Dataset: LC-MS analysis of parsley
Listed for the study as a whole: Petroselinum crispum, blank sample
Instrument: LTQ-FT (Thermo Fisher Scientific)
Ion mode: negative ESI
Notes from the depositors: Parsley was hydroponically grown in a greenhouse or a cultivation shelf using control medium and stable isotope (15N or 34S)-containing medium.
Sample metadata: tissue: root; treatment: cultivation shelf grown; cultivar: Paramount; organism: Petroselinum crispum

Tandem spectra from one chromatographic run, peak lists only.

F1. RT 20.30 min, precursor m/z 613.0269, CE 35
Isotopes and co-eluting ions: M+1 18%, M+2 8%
421.1046 100
403.1700 7
317.0013 3

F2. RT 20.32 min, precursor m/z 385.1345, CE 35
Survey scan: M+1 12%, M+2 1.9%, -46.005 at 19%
339.1848 100

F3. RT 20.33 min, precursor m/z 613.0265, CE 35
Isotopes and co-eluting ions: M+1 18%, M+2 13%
421.0532 100
403.0466 9

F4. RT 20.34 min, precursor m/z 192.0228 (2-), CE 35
111.9157 100
110.9746 25
173.9361 25

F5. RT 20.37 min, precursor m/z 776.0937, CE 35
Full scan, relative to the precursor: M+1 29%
426.8464 100
452.0937 59
310.0714 22

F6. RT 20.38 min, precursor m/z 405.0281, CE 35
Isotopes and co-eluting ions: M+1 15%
191.0158 100
387.1208 18
301.0551 6

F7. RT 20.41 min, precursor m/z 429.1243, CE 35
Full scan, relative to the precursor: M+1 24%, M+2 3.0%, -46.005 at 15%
383.1406 100
339.2529 16
341.1639 5
411.0064 4

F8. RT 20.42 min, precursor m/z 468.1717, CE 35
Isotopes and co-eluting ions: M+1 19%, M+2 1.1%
339.1975 100
423.1255 38
384.9883 38
340.2376 30
306.1071 19
451.2119 10
422.4195 8
250.1857 6
450.2302 4
425.1331 4

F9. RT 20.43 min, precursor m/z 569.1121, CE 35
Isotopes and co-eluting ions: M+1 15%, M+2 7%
229.0048 100

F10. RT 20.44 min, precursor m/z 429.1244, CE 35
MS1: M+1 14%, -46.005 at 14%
383.0578 100
339.2816 16
341.2878 5
236.9943 4
411.1906 3

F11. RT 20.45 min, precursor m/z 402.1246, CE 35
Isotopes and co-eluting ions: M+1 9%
267.2465 100
286.2099 69
272.9139 55
356.2986 48
254.1519 35
298.2815 25

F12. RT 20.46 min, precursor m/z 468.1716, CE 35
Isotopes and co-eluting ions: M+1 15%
339.2396 100
422.9432 52
385.0473 26
340.2163 21
381.2938 11
364.9693 10
382.9884 7
240.8430 5
